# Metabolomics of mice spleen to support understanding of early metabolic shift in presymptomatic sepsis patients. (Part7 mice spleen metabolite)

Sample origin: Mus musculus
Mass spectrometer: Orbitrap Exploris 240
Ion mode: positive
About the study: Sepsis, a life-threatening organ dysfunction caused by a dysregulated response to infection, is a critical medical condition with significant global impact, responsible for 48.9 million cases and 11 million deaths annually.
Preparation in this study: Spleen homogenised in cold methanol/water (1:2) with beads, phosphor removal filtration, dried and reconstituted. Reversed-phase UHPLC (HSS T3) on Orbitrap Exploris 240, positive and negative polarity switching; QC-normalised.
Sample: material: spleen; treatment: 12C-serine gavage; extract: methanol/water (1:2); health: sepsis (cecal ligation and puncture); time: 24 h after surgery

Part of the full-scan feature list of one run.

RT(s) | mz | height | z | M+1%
5 | 118.086 | 1.0e6 | - | -
12 | 150.969 | 1.2e6 | - | -
12 | 173.029 | 2.5e5 | - | -
13 | 117.959 | 1.8e6 | - | -
13 | 79.956 | 5.2e5 | - | -
13 | 104.963 | 3.2e5 | - | -
13 | 73.969 | 2.5e5 | - | -
13 | 81.954 | 2.4e5 | - | -
13 | 88.968 | 1.9e5 | - | -
13 | 119.959 | 1.9e5 | - | -
13 | 191.972 | 3.8e5 | - | -
13 | 264.873 | 3.4e5 | - | -
13 | 263.889 | 2.8e5 | - | -
13 | 96.982 | 2.3e5 | - | -
17 | 159.013 | 7.9e5 | - | -
20 | 431.819 | 4.7e5 | - | -
23 | 117.959 | 1.4e6 | - | -
25 | 117.959 | 1.4e6 | - | -
32 | 132.958 | 5.8e5 | - | -
33 | 117.959 | 1.5e6 | - | -
33 | 400.800 | 1.9e5 | - | -
34 | 89.964 | 5.8e5 | - | -
39 | 462.825 | 2.8e5 | 1 | 18
39 | 118.086 | 8.7e5 | - | -
41 | 172.992 | 1.9e5 | - | -
42 | 117.959 | 1.7e6 | - | -
42 | 89.964 | 6.7e5 | - | -
43 | 118.086 | 8.8e5 | - | -
51 | 89.964 | 7.1e5 | 1 | 3
51 | 135.969 | 4.1e5 | 1 | 2
54 | 117.959 | 1.8e6 | 1 | 2
55 | 85.089 | 2.3e5 | - | -
55 | 118.966 | 1.9e5 | - | -
55 | 265.145 | 1.5e6 | 1 | 11
55 | 293.119 | 1.3e6 | 1 | 12
55 | 204.220 | 1.2e6 | 1 | 9
55 | 449.078 | 7.9e5 | 1 | 22
55 | 256.134 | 5.1e5 | - | -
55 | 302.140 | 4.7e5 | - | -
55 | 259.143 | 3.6e5 | - | -
55 | 217.239 | 2.6e5 | - | -
55 | 297.116 | 2.2e5 | - | -
57 | 118.086 | 8.0e5 | - | -
57 | 75.092 | 6.1e5 | - | -
58 | 208.087 | 8.2e5 | 1 | 7
58 | 160.181 | 5.9e5 | 1 | 9
58 | 147.163 | 4.2e5 | 1 | 10
58 | 246.090 | 2.9e5 | - | -
59 | 69.045 | 3.3e5 | - | -
60 | 84.960 | 1.5e6 | - | -
60 | 248.090 | 2.8e5 | 1 | 8
61 | 275.208 | 2.3e5 | - | -
61 | 119.019 | 1.4e6 | 1 | 14
61 | 130.965 | 1.2e6 | - | -
61 | 216.951 | 9.5e5 | 1 | 14
61 | 101.008 | 9.0e5 | 1 | 12
61 | 86.993 | 8.2e5 | - | -
61 | 102.970 | 6.2e5 | - | -
61 | 148.976 | 5.9e5 | - | -
61 | 234.961 | 5.5e5 | - | -
61 | 116.986 | 5.4e5 | - | -
61 | 132.998 | 5.4e5 | 1 | 4
61 | 248.900 | 5.1e5 | - | -
61 | 232.928 | 4.9e5 | - | -
61 | 214.918 | 3.9e5 | - | -
61 | 218.984 | 3.8e5 | - | -
61 | 114.988 | 2.8e5 | - | -
61 | 68.982 | 2.5e5 | - | -
61 | 230.890 | 2.0e5 | - | -
61 | 147.014 | 1.7e5 | - | -
61 | 232.999 | 1.7e5 | - | -
63 | 118.086 | 7.8e5 | - | -
63 | 284.172 | 3.2e5 | - | -
63 | 627.201 | 2.2e5 | - | -
64 | 116.071 | 4.3e5 | - | -
64 | 133.097 | 4.2e5 | - | -
64 | 247.038 | 2.4e5 | - | -
65 | 169.095 | 1.7e6 | - | -
65 | 298.187 | 8.7e5 | 1 | 14
65 | 84.081 | 3.9e5 | - | -
65 | 90.977 | 3.9e5 | - | -
65 | 148.116 | 3.4e5 | - | -
65 | 112.087 | 2.2e5 | - | -
65 | 185.069 | 1.2e6 | - | -
65 | 258.899 | 1.0e6 | - | -
65 | 276.871 | 3.8e5 | - | -
65 | 156.042 | 2.4e5 | - | -
65 | 272.101 | 2.4e5 | - | -
65 | 84.911 | 2.2e5 | - | -
65 | 283.019 | 1.9e5 | - | -
66 | 298.993 | 3.3e5 | - | -
66 | 120.966 | 3.2e5 | - | -
67 | 76.039 | 1.7e6 | - | -
67 | 203.053 | 1.6e6 | - | -
67 | 261.156 | 1.3e6 | - | -
67 | 204.134 | 9.9e5 | 1 | 9
67 | 234.145 | 9.1e5 | - | -
67 | 275.125 | 5.7e5 | - | -
67 | 243.026 | 4.8e5 | - | -
67 | 129.102 | 3.1e5 | - | -
67 | 109.028 | 2.5e5 | - | -
67 | 261.037 | 2.4e5 | - | -
67 | 230.161 | 2.3e5 | - | -
67 | 241.031 | 1.8e5 | - | -
67 | 260.053 | 1.7e5 | - | -
67 | 161.128 | 1.2e6 | - | -
67 | 198.097 | 1.1e6 | - | -
67 | 170.092 | 1.0e6 | - | -
67 | 270.120 | 5.4e5 | - | -
68 | 251.037 | 1.8e6 | - | -
68 | 88.039 | 1.2e6 | - | -
68 | 116.034 | 7.5e5 | - | -
68 | 163.978 | 4.1e5 | - | -
68 | 148.004 | 3.7e5 | - | -
68 | 74.024 | 3.2e5 | - | -
68 | 95.060 | 2.7e5 | - | -
68 | 157.074 | 2.5e5 | - | -
68 | 304.956 | 2.2e5 | - | -
69 | 262.140 | 1.5e6 | 1 | 9
69 | 86.096 | 1.2e6 | 1 | 4
69 | 113.000 | 1.0e6 | - | -
69 | 185.071 | 6.0e5 | - | -
69 | 196.968 | 5.7e5 | - | -
69 | 193.082 | 5.0e5 | - | -
69 | 127.021 | 2.3e5 | - | -
69 | 197.952 | 2.2e5 | - | -
69 | 363.007 | 1.7e5 | - | -
69 | 313.310 | 1.7e5 | - | -
69 | 216.063 | 1.5e6 | - | -
69 | 367.139 | 1.4e6 | - | -
69 | 222.029 | 1.2e6 | 1 | 6
69 | 125.000 | 6.2e5 | - | -
69 | 262.176 | 5.4e5 | - | -
69 | 206.055 | 5.2e5 | - | -
69 | 198.053 | 3.9e5 | - | -
69 | 283.998 | 3.8e5 | - | -
69 | 190.082 | 1.8e5 | - | -
70 | 220.093 | 1.2e6 | 1 | 12
70 | 203.066 | 3.2e5 | - | -
70 | 110.027 | 2.9e5 | - | -
70 | 258.049 | 2.1e5 | - | -
70 | 225.098 | 2.0e5 | - | -
71 | 262.151 | 9.6e5 | - | -
71 | 163.071 | 7.6e5 | - | -
71 | 117.959 | 1.3e6 | - | -
71 | 84.044 | 1.3e6 | 1 | 5
71 | 257.125 | 9.7e5 | - | -
71 | 250.122 | 7.8e5 | - | -
71 | 101.071 | 4.3e5 | - | -
71 | 289.162 | 3.8e5 | - | -
71 | 209.103 | 2.4e5 | - | -
71 | 248.088 | 2.3e5 | - | -
71 | 148.097 | 1.8e5 | - | -
72 | 74.060 | 1.6e6 | - | -
72 | 159.076 | 3.7e5 | - | -
72 | 187.071 | 1.7e5 | - | -
73 | 116.071 | 1.0e6 | - | -
73 | 158.092 | 9.9e5 | - | -
73 | 176.116 | 6.8e5 | - | -
73 | 221.077 | 6.7e5 | - | -
73 | 247.058 | 5.0e5 | - | -
73 | 204.098 | 4.4e5 | - | -
73 | 157.108 | 4.0e5 | - | -
73 | 76.076 | 3.6e5 | - | -
73 | 112.087 | 1.9e5 | - | -
73 | 280.092 | 1.6e6 | 1 | 11
73 | 157.170 | 1.3e6 | 1 | 11
73 | 198.124 | 7.6e5 | - | -
73 | 191.066 | 5.1e5 | - | -
73 | 192.123 | 5.1e5 | - | -
73 | 247.986 | 4.7e5 | - | -
73 | 284.135 | 4.2e5 | - | -
73 | 125.001 | 3.5e5 | - | -
73 | 358.035 | 2.8e5 | - | -
73 | 271.104 | 2.3e5 | - | -
73 | 166.114 | 2.2e5 | - | -
73 | 153.092 | 2.1e5 | - | -
74 | 84.044 | 9.9e5 | - | -
74 | 198.097 | 6.2e5 | - | -
74 | 332.193 | 4.8e5 | - | -
74 | 270.120 | 3.7e5 | - | -
74 | 349.033 | 1.8e5 | - | -
74 | 86.060 | 1.8e5 | - | -
74 | 106.086 | 1.7e5 | - | -
75 | 207.098 | 1.1e6 | - | -
75 | 234.108 | 7.0e5 | - | -
75 | 104.071 | 3.7e5 | - | -
75 | 262.176 | 3.0e5 | - | -
75 | 335.192 | 1.8e6 | 1 | 14
75 | 262.151 | 1.7e6 | - | -
75 | 160.097 | 2.0e5 | - | -
75 | 290.146 | 1.7e5 | - | -
76 | 161.128 | 1.7e6 | 1 | 9
76 | 144.102 | 9.1e5 | - | -
76 | 249.072 | 5.4e5 | - | -
76 | 122.027 | 3.3e5 | - | -
76 | 84.081 | 1.7e5 | - | -
76 | 90.091 | 1.7e5 | - | -
77 | 203.053 | 7.1e5 | 1 | 5
77 | 120.102 | 6.6e5 | - | -
